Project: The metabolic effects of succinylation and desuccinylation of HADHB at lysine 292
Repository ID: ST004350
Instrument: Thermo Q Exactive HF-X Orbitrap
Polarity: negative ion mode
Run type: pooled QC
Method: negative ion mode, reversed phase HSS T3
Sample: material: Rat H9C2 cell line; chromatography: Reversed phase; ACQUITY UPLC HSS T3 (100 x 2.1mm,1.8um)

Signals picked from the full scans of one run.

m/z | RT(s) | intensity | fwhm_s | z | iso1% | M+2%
162.838 | 539 | 5.5e6 | 46 | - | - | -
529.947 | 539 | 1.2e6 | 17 | - | - | -
274.472 | 539 | 7.2e5 | 15 | - | - | -
181.947 | 539 | 6.6e5 | 21 | - | - | -
160.841 | 540 | 5.7e6 | 44 | - | - | -
140.994 | 540 | 1.5e6 | 45 | - | - | -
313.457 | 540 | 1.0e6 | 15 | - | - | -
222.842 | 540 | 7.1e5 | 28 | - | - | -
188.984 | 540 | 6.0e5 | 32 | - | - | -
290.933 | 540 | 5.7e5 | 21 | - | - | -
187.860 | 541 | 2.7e6 | 21 | - | - | -
253.092 | 541 | 6.2e5 | 7 | - | - | -
260.973 | 541 | 4.8e5 | 21 | - | - | -
212.910 | 542 | 9.0e5 | 53 | - | - | -
255.028 | 542 | 8.6e5 | 17 | - | - | -
235.949 | 543 | 1.0e6 | 22 | - | - | -
332.899 | 543 | 8.6e5 | 24 | - | - | -
230.868 | 543 | 6.9e5 | 21 | - | - | -
200.954 | 543 | 5.4e5 | 25 | - | - | -
261.961 | 543 | 1.8e6 | 25 | - | - | -
524.928 | 543 | 1.8e6 | 29 | - | - | -
406.936 | 543 | 6.7e5 | 26 | - | - | -
311.295 | 543 | 4.6e5 | 6 | - | - | -
92.927 | 545 | 2.8e6 | 20 | - | - | -
196.894 | 545 | 2.8e6 | 31 | - | - | -
308.957 | 545 | 2.2e6 | 28 | - | - | -
186.882 | 545 | 2.1e6 | 35 | - | - | -
216.928 | 545 | 1.6e6 | 61 | - | - | -
292.914 | 545 | 1.2e6 | 24 | - | - | -
212.074 | 545 | 4.3e5 | 14 | - | - | -
301.944 | 545 | 6.1e5 | 24 | - | - | -
206.935 | 545 | 5.7e5 | 28 | - | - | -
244.898 | 545 | 5.4e5 | 13 | - | - | -
209.932 | 545 | 5.2e5 | 35 | - | - | -
289.009 | 546 | 1.4e6 | 23 | - | - | -
201.888 | 546 | 7.8e5 | 22 | - | - | -
563.949 | 546 | 4.6e5 | 20 | - | - | -
92.927 | 547 | 2.5e6 | 23 | - | - | -
164.835 | 548 | 1.6e6 | 48 | - | - | -
188.862 | 548 | 9.1e5 | 31 | - | - | -
310.834 | 548 | 6.2e5 | 28 | - | - | -
362.050 | 548 | 4.7e5 | 18 | - | - | -
186.864 | 548 | 2.4e6 | 38 | - | - | -
189.857 | 548 | 2.0e6 | 20 | - | - | -
96.976 | 548 | 9.2e5 | 32 | - | - | -
422.932 | 548 | 5.3e5 | 24 | - | - | -
159.878 | 550 | 5.5e5 | 25 | - | - | -
224.839 | 550 | 5.1e5 | 26 | - | - | -
268.868 | 550 | 4.8e5 | 29 | - | - | -
372.986 | 550 | 4.3e5 | 7 | - | - | -
138.998 | 551 | 1.5e6 | 40 | - | - | -
213.017 | 551 | 5.6e5 | 28 | - | - | -
214.880 | 551 | 8.5e5 | 17 | - | - | -
270.931 | 552 | 1.6e6 | 39 | - | - | -
218.959 | 552 | 5.9e5 | 21 | - | - | -
392.416 | 552 | 5.8e5 | 26 | - | - | -
284.842 | 553 | 1.0e6 | 28 | - | - | -
283.454 | 553 | 9.5e5 | 16 | - | - | -
271.940 | 553 | 5.9e5 | 24 | - | - | -
144.110 | 554 | 1.2e6 | 61 | - | - | -
160.141 | 554 | 1.1e6 | 61 | - | - | -
308.887 | 554 | 9.3e5 | 38 | - | - | -
216.976 | 554 | 5.2e5 | 27 | - | - | -
576.913 | 554 | 5.0e5 | 10 | - | - | -
244.898 | 554 | 4.3e5 | 20 | - | - | -
384.870 | 554 | 4.7e5 | 29 | - | - | -
121.038 | 554 | 4.5e5 | 11 | - | - | -
364.925 | 555 | 7.8e5 | 34 | - | - | -
106.040 | 556 | 3.8e6 | 4 | - | - | -
109.040 | 556 | 3.0e6 | 4 | - | - | -
91.029 | 556 | 9.6e5 | 3 | - | - | -
302.533 | 556 | 8.7e5 | 35 | - | - | -
107.024 | 556 | 8.3e5 | 2 | - | - | -
88.987 | 557 | 7.2e5 | 56 | - | - | -
119.038 | 557 | 5.0e5 | 5 | - | - | -
248.866 | 557 | 4.6e5 | 23 | - | - | -
166.016 | 558 | 4.5e5 | 27 | - | - | -
96.977 | 560 | 9.6e5 | 10 | - | - | -
576.906 | 563 | 5.3e5 | 37 | - | - | -
83.024 | 564 | 5.8e6 | 6 | - | - | -
82.029 | 564 | 6.7e5 | 6 | - | - | -
576.913 | 564 | 5.3e5 | 6 | - | - | -
103.039 | 565 | 1.1e6 | 43 | - | - | -
96.962 | 568 | 5.8e5 | 12 | - | - | -
86.024 | 569 | 1.2e6 | 13 | - | - | -
252.490 | 570 | 1.0e6 | 13 | - | - | -
92.927 | 571 | 2.3e6 | 4 | - | - | -
86.024 | 577 | 1.4e6 | 6 | - | - | -
91.029 | 579 | 4.8e5 | 8 | - | - | -
576.906 | 581 | 4.7e5 | 5 | - | - | -
103.039 | 582 | 1.3e6 | 28 | - | - | -
96.976 | 585 | 7.2e5 | 6 | - | - | -
156.894 | 588 | 5.8e5 | 28 | - | - | -
137.003 | 590 | 5.8e5 | 15 | - | - | -
576.906 | 595 | 5.7e5 | 11 | - | - | -
